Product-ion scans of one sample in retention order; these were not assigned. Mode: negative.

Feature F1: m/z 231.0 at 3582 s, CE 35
(79.8 : 89)  (80.9 : 59)  (151.1 : 1000)  (155.1 : 30)  (185.0 : 38)  (187.1 : 34)  (195.1 : 53)  (213.0 : 51)

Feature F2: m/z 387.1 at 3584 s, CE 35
(309.2 : 21)  (341.2 : 1000)  (342.6 : 28)  (351.1 : 63)  (369.2 : 146)

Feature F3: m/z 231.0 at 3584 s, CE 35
(79.8 : 103)  (80.9 : 34)  (151.1 : 1000)  (158.9 : 21)  (184.9 : 28)  (187.1 : 57)  (202.9 : 47)  (213.0 : 113)

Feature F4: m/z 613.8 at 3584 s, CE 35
(203.3 : 370)  (282.9 : 231)  (367.2 : 115)  (374.3 : 99)  (377.2 : 105)  (380.9 : 821)  (427.0 : 274)  (489.8 : 385)  (501.5 : 99)  (511.3 : 256)  (515.4 : 207)  (517.4 : 370)  (522.2 : 126)  (524.2 : 729)  (525.2 : 286)  (545.9 : 739)  (546.5 : 160)  (549.1 : 176)  (567.1 : 897)  (568.2 : 205)  (569.0 : 442)  (577.2 : 117)  (578.3 : 732)  (582.1 : 302)  (589.9 : 1000)  (596.4 : 499)  (604.3 : 530)  (605.2 : 151)

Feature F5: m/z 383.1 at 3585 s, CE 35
(263.1 : 37)  (293.2 : 101)  (311.2 : 38)  (320.9 : 24)  (323.2 : 547)  (337.0 : 82)  (339.1 : 77)  (340.0 : 41)  (341.3 : 1000)  (345.1 : 70)  (347.5 : 61)  (348.1 : 73)  (364.7 : 56)  (365.4 : 124)

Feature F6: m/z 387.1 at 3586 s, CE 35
(327.2 : 29)  (341.1 : 1000)  (343.7 : 25)  (351.3 : 77)  (352.4 : 26)  (368.6 : 30)  (369.3 : 138)

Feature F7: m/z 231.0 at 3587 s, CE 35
(79.9 : 101)  (80.9 : 67)  (151.1 : 1000)  (187.1 : 73)  (202.8 : 32)  (213.0 : 127)

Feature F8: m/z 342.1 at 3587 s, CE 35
(100.9 : 108)  (113.0 : 93)  (114.9 : 35)  (120.1 : 42)  (124.9 : 120)  (131.0 : 110)  (142.9 : 179)  (150.0 : 37)  (160.9 : 175)  (162.1 : 74)  (170.9 : 48)  (178.5 : 215)  (179.1 : 183)  (180.1 : 315)  (185.0 : 41)  (199.0 : 53)  (260.4 : 38)  (283.4 : 153)  (297.1 : 53)  (298.3 : 160)  (299.3 : 53)  (300.9 : 50)  (305.7 : 167)  (306.3 : 127)  (323.3 : 1000)  (324.1 : 658)  (325.3 : 127)  (342.0 : 100)

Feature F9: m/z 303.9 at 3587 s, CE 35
(213.3 : 24)  (241.2 : 46)  (242.6 : 52)  (267.9 : 686)  (277.0 : 26)  (285.2 : 1000)  (286.2 : 290)  (287.4 : 20)

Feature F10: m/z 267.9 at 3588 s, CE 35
(98.6 : 28)  (137.1 : 22)  (159.3 : 23)  (163.1 : 24)  (169.9 : 20)  (172.1 : 25)  (177.9 : 1000)  (189.9 : 81)  (193.9 : 23)  (207.9 : 171)  (208.7 : 57)  (210.0 : 40)  (219.7 : 37)  (222.1 : 55)  (223.3 : 30)  (225.9 : 29)  (231.8 : 70)  (238.1 : 27)  (239.8 : 46)  (249.3 : 111)  (268.1 : 25)

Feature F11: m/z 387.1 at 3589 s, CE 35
(325.3 : 25)  (341.1 : 1000)  (343.1 : 36)  (349.9 : 22)  (351.1 : 95)  (352.1 : 21)  (369.3 : 136)  (373.0 : 22)

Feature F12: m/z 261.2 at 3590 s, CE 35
(243.1 : 1000)  (245.1 : 50)

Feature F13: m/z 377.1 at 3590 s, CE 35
(161.0 : 43)  (179.1 : 83)  (215.1 : 74)  (219.3 : 24)  (221.2 : 32)  (223.3 : 23)  (225.3 : 43)  (234.8 : 27)  (241.1 : 21)  (273.2 : 44)  (293.1 : 21)  (297.3 : 129)  (329.2 : 26)  (331.1 : 133)  (333.0 : 53)  (339.0 : 33)  (341.2 : 1000)  (343.4 : 80)  (344.2 : 21)  (345.1 : 21)  (358.4 : 218)  (359.2 : 188)

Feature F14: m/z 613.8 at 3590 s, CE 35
(271.1 : 755)  (311.0 : 238)  (388.1 : 189)  (397.0 : 412)  (411.4 : 164)  (423.6 : 300)  (431.1 : 627)  (455.1 : 258)  (457.1 : 158)  (473.0 : 186)  (480.0 : 425)  (494.4 : 424)  (497.7 : 212)  (517.2 : 867)  (522.9 : 256)  (525.8 : 385)  (541.0 : 152)  (567.3 : 1000)  (568.1 : 577)  (569.4 : 334)  (570.6 : 183)  (575.2 : 141)  (577.3 : 212)  (577.9 : 545)  (583.0 : 445)  (593.4 : 565)  (595.8 : 722)  (596.6 : 226)

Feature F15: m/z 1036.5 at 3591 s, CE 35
(390.3 : 46)  (400.5 : 36)  (444.3 : 31)  (519.7 : 36)  (563.4 : 143)  (616.3 : 27)  (724.5 : 42)  (761.5 : 111)  (838.5 : 779)  (839.6 : 49)  (863.6 : 31)  (887.1 : 42)  (908.0 : 24)  (909.5 : 1000)  (935.6 : 21)  (992.5 : 286)  (993.9 : 97)  (1008.8 : 75)  (1018.6 : 95)

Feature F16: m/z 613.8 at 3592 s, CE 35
(270.2 : 242)  (285.0 : 278)  (372.4 : 112)  (390.4 : 392)  (393.2 : 453)  (443.2 : 330)  (455.3 : 560)  (475.4 : 123)  (480.0 : 169)  (481.1 : 198)  (502.3 : 630)  (517.2 : 160)  (525.9 : 164)  (528.0 : 133)  (531.9 : 160)  (549.4 : 210)  (550.4 : 220)  (565.2 : 227)  (567.3 : 1000)  (569.7 : 163)  (577.1 : 274)  (578.0 : 206)  (581.1 : 536)  (595.3 : 342)  (596.1 : 260)

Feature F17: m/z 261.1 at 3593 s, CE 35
(243.2 : 1000)  (245.1 : 24)

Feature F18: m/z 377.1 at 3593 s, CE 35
(137.2 : 28)  (155.1 : 29)  (161.0 : 156)  (200.9 : 33)  (202.8 : 22)  (215.0 : 59)  (218.0 : 22)  (250.9 : 22)  (257.1 : 21)  (259.3 : 41)  (261.7 : 44)  (280.5 : 23)  (281.3 : 28)  (297.2 : 24)  (303.2 : 36)  (309.2 : 23)  (317.3 : 63)  (325.1 : 22)  (331.0 : 67)  (332.5 : 36)  (341.2 : 1000)  (342.3 : 43)  (344.5 : 30)  (358.1 : 66)  (359.2 : 86)

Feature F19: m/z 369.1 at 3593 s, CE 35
(199.2 : 21)  (214.9 : 27)  (232.9 : 33)  (268.9 : 33)  (278.6 : 24)  (285.2 : 27)  (297.3 : 53)  (309.3 : 26)  (310.4 : 23)  (313.0 : 21)  (315.0 : 38)  (318.3 : 29)  (323.2 : 1000)  (324.6 : 35)  (325.4 : 160)  (333.1 : 102)  (341.3 : 66)  (351.4 : 224)  (353.2 : 25)

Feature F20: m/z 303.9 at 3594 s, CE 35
(183.8 : 33)  (184.8 : 26)  (213.5 : 28)  (214.1 : 31)  (244.1 : 22)  (259.3 : 51)  (261.1 : 29)  (268.0 : 623)  (273.1 : 22)  (275.4 : 42)  (276.3 : 26)  (285.2 : 1000)  (286.3 : 215)

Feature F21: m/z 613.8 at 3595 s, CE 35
(272.9 : 52)  (353.4 : 99)  (405.8 : 55)  (407.3 : 153)  (439.0 : 42)  (441.2 : 135)  (458.0 : 62)  (480.4 : 121)  (495.1 : 83)  (515.1 : 70)  (521.2 : 51)  (525.8 : 84)  (529.4 : 49)  (556.4 : 114)  (567.0 : 375)  (567.8 : 1000)  (575.6 : 146)  (577.4 : 68)  (578.0 : 73)  (590.6 : 293)  (594.5 : 121)  (595.5 : 49)  (596.3 : 430)  (604.5 : 42)

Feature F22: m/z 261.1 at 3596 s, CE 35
(243.2 : 1000)  (245.1 : 25)

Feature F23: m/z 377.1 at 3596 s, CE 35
(161.1 : 48)  (172.8 : 20)  (179.1 : 63)  (181.1 : 28)  (215.1 : 102)  (245.1 : 32)  (285.2 : 63)  (286.3 : 29)  (297.2 : 44)  (298.2 : 21)  (303.1 : 26)  (308.5 : 25)  (309.1 : 39)  (322.0 : 47)  (331.3 : 161)  (333.4 : 26)  (341.2 : 1000)  (342.3 : 41)  (359.2 : 234)  (360.0 : 44)

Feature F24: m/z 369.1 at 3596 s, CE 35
(113.1 : 43)  (122.2 : 25)  (177.3 : 35)  (205.4 : 44)  (262.9 : 23)  (270.9 : 43)  (278.8 : 69)  (298.2 : 26)  (309.3 : 57)  (313.2 : 40)  (321.1 : 29)  (323.2 : 1000)  (325.3 : 184)  (326.4 : 74)  (331.4 : 21)  (333.3 : 27)  (341.4 : 66)  (351.3 : 343)  (353.0 : 30)  (364.2 : 26)

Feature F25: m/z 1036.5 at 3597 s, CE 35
(365.1 : 69)  (374.3 : 25)  (416.4 : 24)  (489.4 : 34)  (506.6 : 132)  (517.5 : 39)  (519.3 : 102)  (585.3 : 23)  (632.4 : 25)  (652.3 : 48)  (655.0 : 52)  (692.5 : 21)  (712.5 : 99)  (723.8 : 21)  (780.6 : 25)  (838.5 : 627)  (863.6 : 21)  (886.3 : 20)  (907.6 : 63)  (909.6 : 1000)  (910.8 : 70)  (917.9 : 33)  (930.7 : 35)  (965.7 : 69)  (974.6 : 40)  (992.6 : 278)  (1016.8 : 100)  (1018.8 : 44)

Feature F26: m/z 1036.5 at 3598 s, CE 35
(400.3 : 72)  (434.1 : 31)  (462.4 : 38)  (479.2 : 82)  (515.5 : 34)  (560.7 : 44)  (563.3 : 374)  (652.4 : 494)  (687.6 : 42)  (708.6 : 31)  (780.6 : 62)  (803.3 : 111)  (838.6 : 1000)  (868.5 : 53)  (874.3 : 26)  (907.5 : 30)  (909.6 : 837)  (917.6 : 33)  (931.6 : 162)  (947.5 : 28)  (950.3 : 31)  (966.9 : 41)  (992.6 : 245)  (993.7 : 35)  (1018.1 : 71)  (1018.8 : 113)

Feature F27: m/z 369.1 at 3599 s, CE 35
(212.9 : 23)  (233.1 : 30)  (267.3 : 21)  (269.4 : 28)  (271.3 : 42)  (275.1 : 43)  (295.4 : 38)  (297.0 : 20)  (301.0 : 29)  (307.6 : 41)  (311.2 : 27)  (323.2 : 1000)  (324.2 : 29)  (325.3 : 123)  (332.6 : 23)  (333.4 : 45)  (341.3 : 26)  (350.7 : 35)  (351.3 : 252)  (354.3 : 22)

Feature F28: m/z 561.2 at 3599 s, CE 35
(257.1 : 219)  (261.0 : 175)  (352.0 : 149)  (353.4 : 454)  (357.0 : 130)  (359.9 : 224)  (364.3 : 130)  (389.5 : 109)  (395.1 : 111)  (418.5 : 126)  (447.5 : 158)  (450.9 : 91)  (463.4 : 445)  (469.0 : 108)  (471.1 : 105)  (473.1 : 91)  (477.6 : 145)  (488.6 : 303)  (500.0 : 144)  (504.4 : 155)  (515.1 : 1000)  (517.4 : 255)  (518.4 : 111)  (524.7 : 301)  (527.1 : 200)  (541.7 : 248)  (543.1 : 871)  (543.7 : 364)

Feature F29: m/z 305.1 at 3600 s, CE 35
(109.1 : 52)  (139.1 : 72)  (142.9 : 103)  (161.2 : 56)  (179.0 : 57)  (197.1 : 51)  (202.8 : 112)  (207.1 : 57)  (209.0 : 672)  (210.0 : 125)  (215.2 : 215)  (216.1 : 51)  (217.0 : 82)  (225.2 : 120)  (227.0 : 53)  (233.2 : 61)  (241.1 : 50)  (242.1 : 67)  (245.2 : 88)  (247.2 : 69)  (259.1 : 89)  (261.0 : 150)  (268.8 : 561)  (269.9 : 122)  (277.1 : 221)  (286.2 : 713)  (287.4 : 1000)  (290.1 : 79)

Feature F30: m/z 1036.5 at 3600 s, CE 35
(439.5 : 58)  (520.6 : 61)  (536.0 : 76)  (563.5 : 104)  (564.4 : 142)  (603.3 : 55)  (622.7 : 61)  (648.8 : 146)  (652.2 : 365)  (653.2 : 101)  (713.7 : 40)  (838.7 : 248)  (839.6 : 547)  (901.3 : 102)  (909.4 : 329)  (910.5 : 1000)  (911.7 : 33)  (931.7 : 94)  (932.6 : 219)  (948.5 : 84)  (963.1 : 75)  (992.5 : 83)  (993.5 : 51)  (1019.7 : 81)

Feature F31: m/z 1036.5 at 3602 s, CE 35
(366.5 : 229)  (387.0 : 54)  (412.3 : 54)  (435.4 : 55)  (489.3 : 38)  (546.6 : 31)  (564.7 : 60)  (565.5 : 47)  (603.6 : 92)  (630.1 : 47)  (633.7 : 86)  (652.3 : 165)  (653.4 : 352)  (710.7 : 149)  (713.3 : 37)  (722.5 : 87)  (750.0 : 44)  (838.4 : 162)  (839.5 : 786)  (908.3 : 108)  (909.4 : 791)  (910.6 : 1000)  (930.8 : 74)  (931.5 : 206)  (933.2 : 102)  (993.6 : 277)  (1005.3 : 214)  (1036.4 : 71)

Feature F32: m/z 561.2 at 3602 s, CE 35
(275.2 : 243)  (295.8 : 458)  (314.2 : 206)  (317.0 : 65)  (351.2 : 242)  (389.3 : 207)  (431.3 : 275)  (441.0 : 414)  (445.2 : 121)  (461.5 : 131)  (471.3 : 608)  (479.1 : 399)  (483.0 : 227)  (488.3 : 210)  (492.8 : 100)  (494.4 : 474)  (498.0 : 200)  (501.8 : 100)  (502.5 : 247)  (504.6 : 155)  (514.8 : 1000)  (515.6 : 212)  (516.8 : 347)  (522.9 : 158)  (525.1 : 437)  (525.9 : 80)  (543.1 : 903)  (553.0 : 131)

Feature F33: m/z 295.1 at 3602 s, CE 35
(84.8 : 94)  (100.8 : 122)  (113.0 : 282)  (127.0 : 110)  (139.0 : 244)  (143.0 : 76)  (157.3 : 85)  (161.0 : 569)  (175.0 : 112)  (181.0 : 95)  (207.0 : 78)  (209.1 : 84)  (217.2 : 75)  (225.0 : 73)  (231.1 : 354)  (233.4 : 127)  (235.0 : 288)  (236.4 : 65)  (239.2 : 88)  (251.1 : 384)  (258.8 : 161)  (260.2 : 177)  (261.2 : 93)  (267.1 : 102)  (275.1 : 217)  (277.0 : 1000)  (277.7 : 203)  (279.0 : 89)

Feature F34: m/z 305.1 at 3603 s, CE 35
(113.2 : 45)  (139.1 : 40)  (145.0 : 130)  (157.3 : 58)  (162.9 : 44)  (169.0 : 41)  (175.0 : 43)  (177.1 : 104)  (179.1 : 56)  (199.1 : 49)  (209.0 : 579)  (215.1 : 168)  (225.1 : 177)  (233.0 : 64)  (245.2 : 52)  (247.0 : 37)  (251.1 : 79)  (259.1 : 215)  (261.2 : 363)  (263.2 : 62)  (269.0 : 367)  (270.0 : 51)  (276.5 : 58)  (277.1 : 266)  (283.1 : 56)  (286.4 : 886)  (287.2 : 1000)  (290.1 : 58)

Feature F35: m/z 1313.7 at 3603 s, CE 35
(685.6 : 84)  (711.3 : 29)  (741.6 : 52)  (799.9 : 27)  (837.6 : 37)  (921.6 : 88)  (951.8 : 111)  (1022.8 : 22)  (1047.9 : 39)  (1091.8 : 22)  (1283.8 : 1000)  (1295.7 : 119)

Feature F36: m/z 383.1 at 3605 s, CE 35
(139.2 : 24)  (203.1 : 26)  (236.8 : 23)  (256.9 : 23)  (263.1 : 62)  (293.0 : 161)  (298.4 : 45)  (307.2 : 25)  (313.1 : 21)  (323.1 : 391)  (337.1 : 92)  (338.1 : 52)  (339.2 : 42)  (341.3 : 1000)  (345.2 : 26)  (347.3 : 61)  (353.0 : 27)  (365.2 : 281)  (366.3 : 23)  (368.7 : 36)

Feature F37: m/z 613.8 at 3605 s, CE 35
(275.0 : 120)  (395.9 : 157)  (457.0 : 154)  (460.9 : 100)  (485.3 : 115)  (493.4 : 242)  (497.1 : 102)  (498.6 : 482)  (507.5 : 243)  (513.1 : 380)  (518.2 : 107)  (523.1 : 115)  (525.4 : 100)  (540.3 : 195)  (541.4 : 453)  (542.2 : 430)  (544.2 : 295)  (553.7 : 157)  (566.8 : 1000)  (569.4 : 227)  (575.2 : 152)  (577.3 : 219)  (578.1 : 321)  (583.2 : 226)  (595.3 : 690)  (596.4 : 148)  (602.7 : 125)  (604.5 : 602)

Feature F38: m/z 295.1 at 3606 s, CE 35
(92.8 : 113)  (101.1 : 195)  (103.0 : 133)  (112.9 : 232)  (114.9 : 131)  (131.0 : 212)  (132.7 : 166)  (142.9 : 638)  (151.0 : 105)  (160.9 : 1000)  (175.1 : 121)  (187.1 : 298)  (204.8 : 141)  (207.1 : 90)  (231.0 : 88)  (233.3 : 148)  (235.2 : 322)  (247.2 : 171)  (248.9 : 851)  (251.1 : 682)  (251.9 : 286)  (258.9 : 141)  (267.1 : 215)  (268.0 : 156)  (277.1 : 860)  (277.7 : 454)  (278.4 : 117)  (279.0 : 194)

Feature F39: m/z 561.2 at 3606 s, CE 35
(199.7 : 60)  (213.4 : 317)  (215.3 : 82)  (281.4 : 182)  (300.9 : 191)  (311.3 : 173)  (321.1 : 100)  (358.5 : 203)  (363.3 : 119)  (372.0 : 147)  (389.3 : 118)  (414.2 : 112)  (417.3 : 106)  (440.7 : 166)  (465.3 : 166)  (468.4 : 143)  (471.0 : 364)  (472.4 : 129)  (473.1 : 305)  (500.4 : 356)  (505.5 : 569)  (515.1 : 310)  (517.1 : 103)  (523.8 : 66)  (524.7 : 335)  (526.2 : 175)  (529.5 : 123)  (543.0 : 1000)

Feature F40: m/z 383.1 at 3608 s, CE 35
(113.0 : 22)  (127.8 : 26)  (160.9 : 37)  (179.2 : 21)  (256.2 : 52)  (263.1 : 55)  (269.3 : 27)  (293.1 : 83)  (311.1 : 44)  (312.0 : 34)  (315.7 : 21)  (320.3 : 34)  (323.2 : 333)  (325.1 : 51)  (337.1 : 51)  (339.3 : 53)  (339.9 : 29)  (341.2 : 1000)  (344.9 : 41)  (347.3 : 81)  (348.0 : 32)  (362.4 : 28)  (365.3 : 177)

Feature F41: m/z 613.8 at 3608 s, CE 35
(267.1 : 106)  (274.4 : 84)  (382.3 : 150)  (391.0 : 101)  (395.2 : 91)  (416.3 : 138)  (436.8 : 108)  (477.5 : 223)  (478.1 : 102)  (487.2 : 143)  (500.4 : 258)  (521.1 : 134)  (523.4 : 223)  (525.0 : 104)  (553.4 : 1000)  (565.3 : 154)  (567.0 : 604)  (567.9 : 682)  (569.2 : 298)  (570.4 : 292)  (573.5 : 453)  (576.0 : 467)  (577.2 : 313)  (589.7 : 151)  (591.6 : 297)  (595.0 : 673)  (596.3 : 384)  (597.1 : 85)

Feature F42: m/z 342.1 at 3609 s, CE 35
(114.0 : 145)  (119.1 : 151)  (120.2 : 78)  (160.6 : 155)  (166.7 : 79)  (178.8 : 486)  (179.8 : 606)  (194.2 : 118)  (199.1 : 119)  (222.1 : 100)  (235.8 : 139)  (244.2 : 263)  (256.0 : 268)  (258.7 : 129)  (263.1 : 305)  (265.2 : 173)  (282.0 : 128)  (293.4 : 109)  (296.3 : 140)  (297.4 : 712)  (298.2 : 77)  (304.1 : 215)  (305.8 : 332)  (306.5 : 108)  (314.1 : 315)  (323.3 : 931)  (324.3 : 1000)  (325.2 : 277)

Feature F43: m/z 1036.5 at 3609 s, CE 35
(400.1 : 106)  (419.3 : 80)  (489.2 : 183)  (490.4 : 100)  (519.5 : 120)  (652.4 : 635)  (653.5 : 160)  (654.2 : 133)  (661.2 : 130)  (710.8 : 212)  (745.4 : 133)  (746.8 : 281)  (838.5 : 702)  (839.5 : 740)  (846.6 : 88)  (863.7 : 76)  (907.3 : 154)  (908.7 : 834)  (909.5 : 1000)  (910.5 : 942)  (911.7 : 343)  (931.4 : 100)  (932.4 : 153)  (990.9 : 96)  (992.3 : 140)  (993.3 : 380)  (1009.8 : 144)  (1019.6 : 203)

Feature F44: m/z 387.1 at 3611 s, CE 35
(341.2 : 1000)  (350.0 : 33)  (351.2 : 106)  (368.5 : 55)  (369.4 : 114)

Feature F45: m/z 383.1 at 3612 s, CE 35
(143.0 : 23)  (203.0 : 32)  (237.0 : 24)  (251.5 : 24)  (257.1 : 34)  (284.5 : 22)  (289.6 : 23)  (293.2 : 172)  (302.6 : 88)  (303.2 : 69)  (311.1 : 64)  (321.5 : 59)  (323.1 : 632)  (337.0 : 156)  (339.3 : 61)  (341.2 : 1000)  (345.1 : 33)  (346.5 : 37)  (347.4 : 102)  (348.3 : 33)  (353.2 : 25)  (364.6 : 147)  (365.3 : 113)

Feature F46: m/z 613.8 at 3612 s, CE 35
(205.0 : 126)  (216.9 : 179)  (271.1 : 171)  (313.2 : 98)  (377.4 : 427)  (393.9 : 335)  (395.4 : 112)  (436.5 : 69)  (453.4 : 222)  (468.9 : 229)  (483.3 : 76)  (494.5 : 87)  (496.2 : 55)  (497.3 : 114)  (515.2 : 221)  (516.5 : 69)  (527.6 : 84)  (540.9 : 242)  (553.5 : 356)  (554.5 : 233)  (568.0 : 399)  (569.0 : 341)  (570.0 : 155)  (577.7 : 1000)  (595.0 : 98)  (595.9 : 345)  (596.6 : 311)

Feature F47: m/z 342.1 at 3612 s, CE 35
(112.9 : 173)  (113.9 : 133)  (118.8 : 145)  (119.9 : 81)  (130.9 : 189)  (143.1 : 210)  (143.9 : 180)  (161.1 : 107)  (178.4 : 271)  (179.0 : 591)  (180.0 : 618)  (188.3 : 118)  (201.1 : 84)  (235.6 : 66)  (251.4 : 94)  (262.0 : 110)  (269.1 : 142)  (279.5 : 130)  (281.1 : 126)  (284.3 : 66)  (297.1 : 246)  (298.1 : 123)  (306.3 : 268)  (308.2 : 117)  (312.1 : 133)  (323.2 : 1000)  (324.4 : 712)  (325.4 : 99)

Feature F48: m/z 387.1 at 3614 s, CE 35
(341.2 : 1000)  (351.2 : 78)  (368.1 : 34)  (369.2 : 113)

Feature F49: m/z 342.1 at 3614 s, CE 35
(112.9 : 75)  (118.8 : 101)  (143.1 : 77)  (148.9 : 97)  (159.9 : 107)  (161.0 : 88)  (161.9 : 169)  (179.0 : 163)  (180.1 : 664)  (208.0 : 92)  (213.1 : 86)  (244.1 : 121)  (247.1 : 138)  (251.1 : 210)  (254.0 : 107)  (256.7 : 151)  (259.2 : 241)  (279.1 : 70)  (281.2 : 208)  (282.5 : 83)  (284.4 : 71)  (297.7 : 476)  (304.2 : 139)  (306.1 : 102)  (313.7 : 78)  (323.4 : 1000)  (324.3 : 467)  (325.2 : 115)

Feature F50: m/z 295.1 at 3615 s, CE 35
(87.1 : 166)  (97.0 : 79)  (100.9 : 229)  (109.1 : 83)  (113.0 : 317)  (115.1 : 212)  (117.0 : 81)  (133.0 : 87)  (143.1 : 422)  (161.0 : 351)  (162.9 : 166)  (175.0 : 178)  (209.2 : 114)  (222.9 : 124)  (224.2 : 101)  (226.9 : 115)  (231.1 : 250)  (234.9 : 181)  (249.0 : 175)  (251.2 : 310)  (258.9 : 322)  (260.0 : 213)  (261.9 : 103)  (266.7 : 168)  (267.3 : 206)  (268.3 : 107)  (277.1 : 1000)  (278.0 : 141)

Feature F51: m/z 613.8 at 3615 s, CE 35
(255.2 : 63)  (285.1 : 149)  (341.3 : 63)  (344.9 : 119)  (394.2 : 83)  (396.0 : 149)  (404.3 : 115)  (433.3 : 65)  (444.6 : 199)  (447.3 : 150)  (516.9 : 84)  (523.9 : 398)  (525.7 : 1000)  (526.6 : 458)  (528.9 : 68)  (542.2 : 133)  (551.2 : 80)  (555.8 : 282)  (567.1 : 58)  (567.9 : 296)  (568.6 : 86)  (569.2 : 248)  (577.7 : 835)  (579.2 : 88)  (595.5 : 448)  (596.2 : 82)

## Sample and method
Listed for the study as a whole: food metagenome, blank sample
Instrument: LTQ-FT (Thermo Fisher Scientific)
Sample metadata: organism: food metagenome; food: Lactic acid bacteria beverages
Data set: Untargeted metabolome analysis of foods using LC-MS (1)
